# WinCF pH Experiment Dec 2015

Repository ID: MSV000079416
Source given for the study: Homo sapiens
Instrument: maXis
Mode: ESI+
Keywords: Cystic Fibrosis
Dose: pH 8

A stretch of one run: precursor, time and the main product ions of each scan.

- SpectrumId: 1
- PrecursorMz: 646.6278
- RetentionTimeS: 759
m/z	I
264.2655	100
282.2762	39
646.6227	31
587.5351	27
252.2651	25
284.2914	23
644.6124	22
644.5721	22
588.5371	20
292.2986	17
282.3063	16
586.5222	15
133.0863	14
643.6028	12
END

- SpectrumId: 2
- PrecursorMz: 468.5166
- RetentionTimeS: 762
m/z	I
466.5358	100
468.5126	58
466.4970	47
240.2712	25
254.2816	25
242.2485	20
401.0806	16
328.9982	15
271.2376	15
212.2321	14
223.0889	13
226.2550	13
352.3574	13
259.2812	12
END

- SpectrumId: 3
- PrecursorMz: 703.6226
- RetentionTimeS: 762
m/z	I
703.6284	100
184.0722	62
701.5671	37
701.6041	28
482.5438	24
132.1031	18
495.5843	16
185.0764	16
336.9388	16
509.4154	16
662.0092	16
354.1733	14
494.5719	14
372.1022	14
END

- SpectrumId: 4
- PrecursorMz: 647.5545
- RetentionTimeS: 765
m/z	I
264.2642	100
647.5566	55
282.2752	17
645.5361	16
265.2690	14
252.2675	8
587.5359	8
585.5179	7
632.6358	7
494.5629	7
387.3252	5
327.3379	5
588.5364	5
368.3813	5
END

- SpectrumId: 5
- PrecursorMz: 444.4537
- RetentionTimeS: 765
m/z	I
444.4515	100
379.3578	14
397.2935	13
128.0681	13
219.1754	13
158.0427	12
132.0970	12
135.0909	12
119.0822	12
205.1158	12
401.3031	12
121.0622	12
225.0951	11
194.1299	10
END

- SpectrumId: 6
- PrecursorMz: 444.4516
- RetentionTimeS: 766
m/z	I
444.4515	100
270.3080	13
166.0971	11
113.0705	10
168.1144	10
192.1126	9
305.0697	9
107.0852	8
271.1126	8
436.4974	8
211.0953	8
330.2387	8
139.0751	8
270.0237	8
END

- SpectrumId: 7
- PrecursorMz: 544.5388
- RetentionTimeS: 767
m/z	I
542.5597	100
287.3182	16
387.1324	16
391.1835	14
254.8218	14
162.9912	13
235.2427	13
222.1188	13
535.4438	12
265.1815	12
425.3922	12
287.1397	11
488.5162	11
478.4625	11
END

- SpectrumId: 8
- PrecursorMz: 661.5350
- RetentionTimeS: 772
m/z	I
661.5309	100
264.2679	29
494.5665	28
296.2945	26
659.6104	24
658.6158	20
335.2261	19
111.0884	18
212.2328	17
256.2655	17
292.3044	16
93.9564	16
601.5131	15
659.5350	15
END

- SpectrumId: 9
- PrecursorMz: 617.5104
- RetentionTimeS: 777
m/z	I
617.5104	100
306.2819	45
264.2595	43
615.5626	35
286.3117	30
615.9543	27
320.9248	23
615.0962	23
124.0842	22
149.0794	22
166.1004	22
208.2121	22
571.4896	22
265.0791	21
END

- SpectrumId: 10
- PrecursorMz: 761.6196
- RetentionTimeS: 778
m/z	I
184.0707	100
761.6222	15
185.0722	11
494.5659	10
759.5787	7
759.6693	7
758.6366	6
226.9513	6
186.0748	5
495.5746	5
510.5638	5
184.2192	4
337.1104	4
757.6448	3
END

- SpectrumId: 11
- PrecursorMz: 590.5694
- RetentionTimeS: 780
m/z	I
308.2917	100
325.3180	61
309.2998	57
307.3079	42
590.5660	36
323.3001	27
587.5897	27
306.2724	25
588.5654	22
310.2985	19
193.0105	17
219.0997	17
121.0868	16
323.2017	16
END

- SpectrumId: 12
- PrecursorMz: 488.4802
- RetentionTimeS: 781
m/z	I
486.5026	100
486.1322	15
139.1089	14
211.1487	13
439.2793	13
241.2770	12
279.2366	11
485.4214	11
103.1222	11
236.2058	11
338.1928	11
219.0909	11
485.3951	10
161.0136	10
END

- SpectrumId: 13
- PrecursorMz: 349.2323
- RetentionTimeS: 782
m/z	I
230.1382	100
148.0855	32
206.1368	28
121.1043	18
249.1559	17
189.1168	17
288.2477	15
248.1434	14
217.0536	13
234.1480	13
165.1082	13
210.1505	13
291.1848	13
107.0592	12
END

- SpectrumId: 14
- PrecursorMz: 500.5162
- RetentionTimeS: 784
m/z	I
500.5160	100
497.5725	53
498.5765	13
498.5625	10
254.2821	7
480.5387	7
255.2828	6
479.5454	5
135.0033	4
498.5066	4
231.0881	4
100.0207	4
485.5220	4
282.3173	4
END

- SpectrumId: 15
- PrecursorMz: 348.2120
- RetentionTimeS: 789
m/z	I
230.1372	100
148.0866	31
231.1356	24
206.1397	21
232.1475	15
248.1524	13
207.1239	11
107.9661	9
165.1121	9
346.2096	8
193.1056	8
267.1577	8
123.0900	7
149.0707	7
END

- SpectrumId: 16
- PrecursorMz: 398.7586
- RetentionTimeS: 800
m/z	I
337.2039	100
319.1938	89
339.2165	47
320.1958	23
321.2121	19
313.2037	18
295.1929	17
184.0681	14
331.2121	13
163.0102	13
319.1253	11
338.2075	10
355.2134	10
280.1802	10
END

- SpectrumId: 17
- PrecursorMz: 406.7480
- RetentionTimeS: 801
m/z	I
184.0695	100
335.1649	64
313.2037	56
333.1589	55
331.2158	48
337.1838	45
295.1954	36
296.1961	33
264.2698	33
312.0292	24
339.2123	24
309.1576	22
163.0124	21
330.1788	21
END

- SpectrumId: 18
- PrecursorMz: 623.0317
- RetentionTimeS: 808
m/z	I
623.0287	100
482.9155	72
407.8099	66
481.9548	66
477.9960	59
483.9426	54
277.8528	52
441.1309	52
232.9234	50
378.9835	50
418.8800	49
465.9893	49
478.8264	49
542.1551	47
END

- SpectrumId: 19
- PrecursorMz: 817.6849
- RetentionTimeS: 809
m/z	I
184.0700	100
137.0927	18
672.0516	17
625.8624	14
598.1123	14
144.0618	14
185.0489	14
627.2259	12
345.1338	12
185.0733	11
610.5891	11
417.0389	11
697.5257	11
642.6643	11
END

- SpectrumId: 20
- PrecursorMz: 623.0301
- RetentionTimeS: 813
m/z	I
623.0275	100
370.0579	38
389.7755	31
226.9069	30
484.7344	30
540.0037	29
212.0826	29
352.8509	29
447.4791	28
541.0215	27
198.9378	26
477.9908	26
416.9617	26
473.9146	26
END
